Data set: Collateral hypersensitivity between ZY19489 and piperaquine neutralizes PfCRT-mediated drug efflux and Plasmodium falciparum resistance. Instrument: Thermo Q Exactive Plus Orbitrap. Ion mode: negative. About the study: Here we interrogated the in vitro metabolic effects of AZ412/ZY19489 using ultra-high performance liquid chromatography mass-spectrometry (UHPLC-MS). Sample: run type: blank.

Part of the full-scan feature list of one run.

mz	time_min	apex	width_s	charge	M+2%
404.169	17.92	3.3e5	8	1	10
346.185	17.92	3.3e5	8	1	-
527.407	17.92	3.3e5	5	1	-
450.298	17.92	2.7e5	5	1	-
439.282	17.92	2.3e5	6	1	-
322.133	17.92	2.2e5	6	-	-
374.178	17.92	2.0e5	5	-	-
610.319	17.92	2.0e5	5	-	-
386.256	17.92	1.9e5	8	1	-
509.324	17.92	1.8e5	6	1	-
611.314	17.92	1.8e5	5	1	-
345.189	17.92	1.7e5	7	-	-
511.339	17.92	1.6e5	8	1	-
467.313	17.92	1.6e5	6	1	18
373.181	17.92	1.5e5	5	-	-
468.345	17.92	1.4e5	5	-	-
336.161	17.92	1.3e5	5	1	-
324.122	17.92	1.3e5	6	-	-
413.302	17.92	9.8e4	6	-	-
555.330	17.92	9.0e4	8	-	-
541.350	17.92	8.7e4	6	-	-
566.311	17.92	8.1e4	4	-	-
429.278	17.92	7.9e4	9	-	-
486.319	17.92	7.8e4	6	-	-
609.322	17.92	7.7e4	5	-	-
527.334	17.92	6.6e4	6	-	-
446.074	17.92	6.4e4	7	-	-
280.114	17.92	5.7e4	6	-	-
415.193	17.92	5.6e4	8	-	-
566.455	17.93	3.0e5	6	1	-
290.158	17.93	2.0e5	7	-	-
471.344	17.93	1.3e5	6	1	-
494.324	17.93	1.2e5	5	1	-
520.292	17.93	1.1e5	5	1	-
567.307	17.93	9.4e4	5	-	-
483.344	17.93	8.8e4	6	-	-
540.366	17.93	8.5e4	6	-	-
441.298	17.93	7.3e4	16	-	-
724.414	17.93	6.8e4	5	1	-
366.140	17.93	6.7e4	7	-	-
484.303	17.93	5.9e4	3	-	-
289.162	17.93	5.8e4	5	-	-
439.319	17.94	2.7e5	8	1	-
522.355	17.94	2.1e5	5	1	-
454.328	17.94	1.2e5	7	1	-
483.308	17.94	1.2e5	6	-	-
484.340	17.94	1.2e5	6	1	-
495.309	17.94	9.5e4	8	-	-
402.250	17.94	6.4e4	11	-	-
493.329	17.94	5.9e4	8	-	-
510.355	17.94	5.6e4	7	-	-
423.287	17.95	3.0e5	10	1	-
256.119	17.95	2.9e5	6	1	-
636.497	17.95	1.9e5	6	1	-
402.176	17.95	1.4e5	6	-	-
309.152	17.95	1.4e5	9	-	-
526.387	17.95	1.1e5	7	-	-
257.151	17.95	9.7e4	8	-	-
437.303	17.95	7.8e4	7	-	-
338.157	17.95	6.4e4	6	-	-
360.169	17.95	5.7e4	5	-	-
307.239	17.96	1.2e5	6	-	-
294.132	17.96	1.0e5	11	-	-
334.166	17.97	8.6e4	11	-	-
471.308	17.98	1.9e5	9	1	-
327.193	17.98	1.0e5	17	-	-
409.344	17.98	8.2e4	8	1	-
296.260	17.99	1.5e5	6	1	-
294.244	17.99	9.2e4	7	-	-
326.215	17.99	6.1e4	8	-	-
326.271	17.99	6.0e4	7	-	-
507.345	18.00	4.2e5	6	1	-
469.365	18.00	2.3e5	7	1	-
370.223	18.00	1.2e5	6	-	-
465.298	18.00	1.2e5	10	1	-
300.219	18.00	1.0e5	8	-	-
497.324	18.00	9.1e4	14	1	-
442.206	18.00	8.1e4	5	-	-
290.198	18.00	7.2e4	14	-	-
334.186	18.00	5.6e4	5	-	-
275.075	18.01	1.4e5	5	-	-
306.193	18.01	1.2e5	20	1	-
356.281	18.01	9.2e4	9	-	-
273.171	18.01	7.8e4	8	-	-
262.182	18.01	5.5e4	14	-	-
254.104	18.02	8.5e4	6	-	-
403.297	18.03	9.8e4	7	1	-
308.128	18.04	4.7e5	6	1	33
398.032	18.04	3.6e5	5	1	-
328.177	18.04	1.2e5	31	-	-
286.130	18.04	1.2e5	6	-	-
488.288	18.04	1.1e5	4	-	-
318.156	18.04	7.3e4	6	-	-
316.169	18.04	6.6e4	9	-	-
320.158	18.04	6.4e4	5	-	-
412.213	18.04	6.3e4	22	-	-
301.177	18.04	6.2e4	7	-	-
432.261	18.04	6.1e4	6	-	-
321.154	18.05	1.5e5	5	-	-
335.147	18.05	1.2e5	6	-	-
276.182	18.05	7.4e4	7	-	-
334.180	18.05	7.2e4	15	-	-
361.264	18.05	5.9e4	8	-	-
284.151	18.06	1.9e5	19	-	-
347.181	18.06	9.3e4	6	-	-
443.314	18.06	6.1e4	8	-	-
427.355	18.06	5.9e4	10	-	-
264.161	18.07	3.5e5	8	1	-
324.182	18.07	2.3e5	8	1	-
481.329	18.07	6.2e4	16	-	-
271.130	18.08	1.0e5	5	-	-
293.115	18.09	1.9e5	6	1	-
252.088	18.10	2.0e5	5	1	-
284.115	18.10	1.3e5	6	-	-
373.235	18.10	1.0e5	10	1	-
250.109	18.10	6.1e4	14	-	-
509.360	18.11	2.3e5	6	1	-
318.185	18.11	1.5e5	6	1	36
267.161	18.11	5.9e4	6	-	-
293.140	18.12	2.7e5	6	1	-
310.239	18.12	1.5e5	7	1	-
300.146	18.13	1.0e5	37	-	-
345.276	18.14	1.3e5	9	-	-
449.303	18.14	5.9e4	7	-	-
273.135	18.14	5.7e4	13	-	-
299.271	18.15	3.9e5	8	1	-
282.244	18.15	2.7e5	7	1	-
340.250	18.15	1.0e5	7	1	-
343.261	18.16	4.9e5	11	1	-
271.167	18.16	6.1e4	18	-	-
427.318	18.17	1.0e5	8	1	-
382.258	18.18	8.6e4	6	-	-
328.286	18.18	8.5e4	11	-	-
404.287	18.19	7.9e4	5	-	-
291.171	18.20	8.4e4	8	-	-
316.177	18.21	4.4e5	6	1	-
301.214	18.21	2.8e5	15	1	-
370.224	18.21	2.0e5	7	1	-
584.538	18.21	1.3e5	5	1	-
254.104	18.21	1.2e5	6	-	-
281.224	18.21	9.0e4	7	-	-
523.412	18.21	8.1e4	7	-	-
557.418	18.21	6.9e4	5	-	-
315.193	18.21	6.4e4	14	-	-
300.245	18.21	5.8e4	5	-	-
511.412	18.22	2.5e5	5	1	-
326.234	18.22	2.5e5	6	1	-
527.407	18.22	1.3e5	7	1	-
418.276	18.22	1.3e5	5	-	-
529.422	18.22	1.3e5	6	-	-
350.269	18.22	1.1e5	5	-	-
531.438	18.22	8.1e4	6	-	-
526.459	18.22	7.9e4	5	-	-
461.287	18.22	6.8e4	6	-	-
294.135	18.22	5.7e4	6	-	-
443.386	18.23	3.0e5	6	1	-
380.248	18.23	2.8e5	7	1	-
359.256	18.23	2.1e5	25	1	-
567.475	18.23	1.7e5	5	1	-
541.422	18.23	1.6e5	5	1	-
517.422	18.23	1.4e5	5	1	-
417.280	18.23	1.1e5	5	-	-
269.151	18.23	9.3e4	7	-	-
403.304	18.23	9.1e4	6	-	-
567.438	18.23	8.1e4	6	-	-
462.283	18.23	7.3e4	6	-	-
584.501	18.23	7.1e4	6	-	-
332.208	18.23	7.0e4	7	-	-
330.265	18.23	6.7e4	7	-	-
515.443	18.23	6.4e4	6	-	-
514.412	18.23	6.3e4	5	-	-
591.509	18.24	2.2e5	5	1	-
404.300	18.24	2.1e5	5	1	-
360.240	18.24	1.8e5	16	1	-
388.292	18.24	1.5e5	6	-	-
542.454	18.24	1.5e5	5	1	-
457.365	18.24	1.3e5	7	1	-
583.470	18.24	1.1e5	8	1	-
458.349	18.24	1.0e5	6	-	-
581.454	18.24	1.0e5	6	-	-
344.281	18.24	1.0e5	7	-	-
321.153	18.24	9.4e4	6	-	-
499.448	18.24	9.1e4	5	-	-
524.407	18.24	8.4e4	5	-	-
482.206	18.24	8.3e4	6	-	-
252.197	18.24	7.5e4	8	-	-
352.247	18.24	7.4e4	11	-	-
568.506	18.24	7.2e4	5	-	-
653.559	18.24	7.2e4	4	-	-
528.438	18.24	6.8e4	5	-	-
253.164	18.24	6.2e4	31	-	-
595.470	18.24	6.1e4	3	-	-
316.250	18.24	6.0e4	7	-	-
301.177	18.24	5.9e4	6	-	-
539.407	18.24	5.9e4	5	-	-
499.412	18.24	5.7e4	7	-	-
585.485	18.24	5.6e4	4	-	-
317.208	18.25	3.4e5	6	1	-
527.443	18.25	3.0e5	5	1	-
285.259	18.25	2.1e5	6	-	-
